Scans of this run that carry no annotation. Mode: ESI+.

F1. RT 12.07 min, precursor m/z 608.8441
         m/z     I(rel) %
-------------------------
    111.1526           41
    115.1197           34
    215.1831           48
    282.3004           33
    331.3736           32
    369.4146           33
    413.3165           45
    464.6533           32
    492.6897           64
    508.6782           33
    511.7013           41
    520.6171           48
    520.7286          100
    538.7367           48
    538.7481           36
    539.7324           54
    546.7753           32
    563.7144           36
    605.6108           52
    605.7322           36
    606.6550           38
    606.8201           36

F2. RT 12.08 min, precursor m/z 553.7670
         m/z     I(rel) %
-------------------------
    104.0993           25
    133.1246           29
    216.9921           33
    219.1764           25
    260.2390           30
    263.3140           30
    280.3480           26
    425.2887           25
    482.6691           33
    492.6921          100
    493.6932           38
    494.7195           43
    507.6978           31
    510.6963           41
    521.7231           25
    534.7158           45
    535.7242           50
    550.7284           32
    550.7747           59
    551.4691           37
    551.7853           24
    553.7709           32

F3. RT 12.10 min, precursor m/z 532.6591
         m/z     I(rel) %
-------------------------
    117.0811           10
    135.0281           11
    148.1241            8
    154.1432           10
    195.1423           10
    203.1571            9
    204.7697           14
    251.1929           12
    259.1571           10
    277.2960           15
    282.3440           10
    293.2843           10
    311.3497           11
    319.2070            8
    332.7450            9
    378.3988           10
    492.5559           10
    493.5535            9
    529.6633           10
    530.5720           53
    530.6582           24
    532.6565          100

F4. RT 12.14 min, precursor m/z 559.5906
         m/z     I(rel) %
-------------------------
    125.0829           11
    183.1214           11
    185.0066            9
    205.0720            9
    207.1267           11
    207.2441           12
    231.1753           11
    272.3209           11
    295.3684            9
    320.3474           10
    331.3708            9
    491.4184            9
    521.6732           14
    527.6244            9
    543.1989           11
    543.6311            8
    544.6268            9
    547.6139            8
    556.6478           14
    557.5942           16
    557.6265           22
    559.5911          100

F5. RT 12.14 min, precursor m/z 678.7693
         m/z     I(rel) %
-------------------------
    106.0929           13
    125.1474           13
    149.1470           13
    160.9268           18
    228.2678           13
    234.0526           15
    260.2094           15
    264.3086           30
    265.3092           23
    280.3378           13
    283.2239           14
    283.2962           14
    292.3420          100
    293.3359           32
    310.3541           47
    311.3504           27
    350.3062           15
    395.3997           13
    516.5853           13
    636.6691           14
    660.7629           17
    677.0200           14

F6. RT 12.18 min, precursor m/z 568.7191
         m/z     I(rel) %
-------------------------
     95.1143           42
    122.1075           51
    135.1536           61
    137.1764           56
    149.1092           49
    165.1526           46
    277.0305           54
    285.3578           46
    293.2849           50
    311.3761           59
    327.2996           47
    335.4056           46
    478.6724           44
    510.6935           74
    511.6981           72
    520.7184           55
    521.8220           45
    548.7145           63
    549.4739           53
    566.7170          100
    566.7944           71
    568.7238           61

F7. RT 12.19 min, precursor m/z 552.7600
         m/z     I(rel) %
-------------------------
     98.9508           27
    111.1508           32
    121.0186           28
    165.0460           28
    177.2178           31
    209.0517           25
    271.1435           25
    287.3169           28
    329.3000           27
    345.3021           33
    351.2791           27
    399.8560           35
    492.6772          100
    493.6926           50
    510.6955           37
    510.7705           27
    511.7014           37
    520.7247           42
    534.1899           26
    534.7006           44
    535.7028           40
    550.7745           99

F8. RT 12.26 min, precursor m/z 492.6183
         m/z     I(rel) %
-------------------------
    124.1029           49
    125.1504           59
    147.1325           47
    157.9808           64
    163.0200           48
    198.2419           54
    240.2887           45
    248.9705           47
    254.3134           66
    256.2892           52
    261.2671           54
    268.3365           81
    272.3345          100
    279.2518           50
    282.3496           68
    284.3273           52
    322.3912           49
    397.7932           45
    437.2938           55
    474.5107           55
    474.5501           46
    489.3567           48

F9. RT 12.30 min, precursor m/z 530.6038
         m/z     I(rel) %
-------------------------
    100.0902           36
    118.1122           28
    121.0818           45
    135.0235           35
    151.1120           28
    166.1230           38
    183.2286           33
    215.1738           28
    225.0235           33
    261.2784           31
    275.2848           34
    286.3540           31
    287.3574           35
    291.2423           38
    299.1662           33
    479.4458           29
    487.9800           35
    511.5632           32
    526.5903           30
    528.6223           56
    528.8828           29
    530.6093          100

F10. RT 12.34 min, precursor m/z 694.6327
         m/z     I(rel) %
-------------------------
    102.0666           12
    121.1021           17
    123.1185           14
    144.1075           12
    241.0413           16
    254.2659           12
    281.3078           15
    301.1357           14
    310.2865           16
    311.1239           13
    399.3912           14
    409.8630           14
    454.4973           13
    492.5509           16
    496.5470           12
    511.5659           17
    538.5934           18
    550.5037           17
    592.5557           16
    650.5615           17
    691.7985           56
    694.6337          100

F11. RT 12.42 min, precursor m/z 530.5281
         m/z     I(rel) %
-------------------------
    117.0520           11
    121.0644           10
    130.1544           13
    155.1610           11
    180.1826           12
    210.9850           13
    218.0565           12
    223.0988           11
    231.1298           12
    232.0918           16
    264.2695           14
    295.2065           11
    307.3124           12
    343.2128           12
    403.1880           14
    484.0580           12
    499.5088           14
    509.5268           11
    512.4768           11
    527.6143           11
    528.5517           20
    530.5284          100

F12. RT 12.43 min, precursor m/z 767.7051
         m/z     I(rel) %
-------------------------
    110.1045            8
    148.0854            7
    164.0099           10
    260.1636          100
    261.1661           27
    262.1808            7
    264.2663            6
    280.1675            7
    309.8545            7
    381.3170            7
    389.3393            7
    494.5534            7
    508.5477           11
    509.5488            8
    510.5596           11
    510.6042            7
    523.6268            6
    530.5359            8
    643.5329           11
    644.5486           11
    708.5074            7
    765.6007            8

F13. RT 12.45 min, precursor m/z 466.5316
         m/z     I(rel) %
-------------------------
    123.1156            6
    124.0857           11
    184.2069            7
    186.2196            7
    214.2193            7
    215.2447            6
    224.2461            7
    226.2509            6
    228.2284           11
    242.2463           15
    256.2574           10
    287.1675            6
    296.3293            6
    298.3413            8
    312.3294           11
    323.1215            6
    348.6657            6
    369.7761            6
    395.4619            6
    454.0509            6
    461.0367            7
    466.5304          100

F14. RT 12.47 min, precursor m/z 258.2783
         m/z     I(rel) %
-------------------------
    130.0701           11
    134.0630           12
    146.0096           11
    146.0575           12
    147.0695           31
    148.0729           12
    148.0898           10
    156.1500            9
    158.0560            9
    159.0396            9
    161.0413           10
    168.0889           10
    170.1595           12
    175.0626          100
    176.0685           26
    183.1101           11
    186.0583            9
    186.2192           10
    188.0715           33
    189.0126            9
    189.0716           14
    204.1061            9

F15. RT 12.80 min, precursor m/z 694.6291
         m/z     I(rel) %
-------------------------
    146.1038           13
    165.1644           14
    213.1183           12
    264.2709           20
    265.2748           11
    287.2890           14
    297.2798           11
    309.2739           10
    311.2959           20
    436.4484           12
    441.2914           11
    443.3859           12
    455.1872           17
    494.5654           17
    510.5690           17
    512.5714           12
    522.3766           13
    590.3533           12
    691.7877           18
    692.6257           19
    693.0320           14
    694.6262          100

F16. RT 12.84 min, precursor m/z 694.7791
         m/z     I(rel) %
-------------------------
    133.1222           16
    160.0759            9
    168.1561           12
    173.1866           13
    223.2204            8
    264.3338           11
    277.3259            9
    309.3610            9
    335.3321            9
    453.5548            9
    510.6768           12
    511.6744           14
    521.7108            9
    538.7187           16
    539.7500           10
    550.6489           10
    684.3307           10
    691.6151           10
    691.8147           12
    691.9385           13
    692.5198            9
    694.7789          100

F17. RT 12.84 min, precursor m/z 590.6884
         m/z     I(rel) %
-------------------------
    124.1144           12
    149.1712           11
    208.1432           10
    262.3127           14
    263.2698           11
    296.3326           10
    301.1915           12
    313.3489           10
    321.3311           11
    323.3262           10
    331.3902           10
    475.4734           11
    496.4861           11
    510.7037           10
    543.5764           10
    549.9354           11
    574.7354           10
    576.7244           11
    587.6290           18
    588.6655           16
    588.7244           17
    590.6862          100

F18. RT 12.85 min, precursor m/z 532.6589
         m/z     I(rel) %
-------------------------
     95.0683           12
    110.0882           12
    124.1122           13
    130.1185           12
    147.1459           14
    149.1712           14
    165.1254           11
    175.0885           13
    193.1149           14
    207.2522           12
    223.1413           15
    228.2892           10
    235.1737           16
    265.3026           10
    289.3349           14
    311.2586           14
    418.2451           13
    435.2378           12
    487.4927           11
    530.4852           15
    530.5295           12
    532.6598          100

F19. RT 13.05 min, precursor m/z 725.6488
         m/z     I(rel) %
-------------------------
    109.1286           14
    121.1200           14
    147.1393           17
    149.1548           15
    164.0296           37
    201.1883           15
    241.2269           15
    287.2772           20
    315.2418           18
    339.3320           17
    361.3195          100
    362.3351           18
    364.3128           21
    542.5676           38
    543.5737           22
    544.5612           14
    584.5888           20
    666.5762           67
    667.5717           52
    670.7006           18
    681.5803           27
    725.6448           41

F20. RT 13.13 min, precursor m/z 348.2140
         m/z     I(rel) %
-------------------------
     45.0145            6
    107.0636            5
    118.0883            4
    123.1550            6
    134.1021            6
    134.1412            6
    148.0877           34
    149.0954            5
    189.1165            5
    206.1388            8
    207.1344           11
    208.1216            6
    215.1713            5
    230.1405          100
    231.1413           14
    242.0898            5
    246.1271            5
    248.1519            5
    272.1596            5
    273.1442            5
    289.1712            5
    334.1470            6

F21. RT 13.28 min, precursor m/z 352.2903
         m/z     I(rel) %
-------------------------
     95.0870            5
     98.9809            5
    104.1062            5
    109.1047            5
    110.1000            4
    111.0783            5
    121.1033            4
    124.0848            5
    149.1051            5
    184.0420            6
    184.0724          100
    186.0751            5
    189.1220            4
    208.2016            5
    230.1382           16
    232.9428            5
    250.1633            5
    258.2733            5
    264.2676           25
    265.2752           13
    266.2708            5
    313.1950            5

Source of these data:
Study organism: Pseudomonas aeruginosa group
Mass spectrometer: maXis
Health: cystic fibrosis
Setting: pH 8
Material: sputum culture in artificial CF medium
Data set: WinCF pH Experiments
Tags: cystic fibrosis
